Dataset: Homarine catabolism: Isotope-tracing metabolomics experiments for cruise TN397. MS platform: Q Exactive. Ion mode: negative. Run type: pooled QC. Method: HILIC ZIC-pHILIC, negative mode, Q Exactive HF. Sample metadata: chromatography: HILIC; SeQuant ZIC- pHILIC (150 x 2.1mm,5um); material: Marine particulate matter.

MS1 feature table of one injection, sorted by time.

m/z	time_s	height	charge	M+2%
146.045	505	7.0e4	-	-
138.874	506	6.7e4	-	-
116.927	506	5.8e4	-	-
151.062	506	5.2e4	-	-
129.055	506	4.3e4	-	-
136.947	506	4.2e4	-	-
290.007	506	3.8e4	-	-
61.027	507	8.2e4	-	-
152.046	507	5.7e4	-	-
119.060	507	4.5e4	-	-
118.040	508	2.4e5	-	-
183.951	508	4.3e4	-	-
147.029	508	4.3e4	-	-
134.894	509	2.6e5	-	-
239.140	509	4.1e4	-	-
226.925	509	3.8e4	-	-
133.051	510	2.8e5	-	-
170.996	510	7.7e4	-	-
160.051	510	6.6e4	-	-
173.046	510	6.5e4	-	-
135.030	510	5.0e4	-	-
154.087	510	4.4e4	-	-
110.024	510	4.2e4	-	-
300.980	510	3.8e4	-	-
174.078	511	5.6e4	-	-
293.176	511	4.0e4	-	-
136.039	512	8.6e4	-	-
179.056	512	6.7e4	-	-
200.094	512	5.5e4	-	-
216.089	512	4.8e4	-	-
171.831	512	4.5e4	-	-
185.083	512	4.0e4	-	-
162.078	513	8.0e4	-	-
123.067	513	6.1e4	-	-
187.062	513	6.0e4	-	-
184.062	513	5.6e4	-	-
201.078	513	5.4e4	-	-
225.089	513	5.2e4	-	-
150.030	513	4.5e4	-	-
94.004	513	4.2e4	-	-
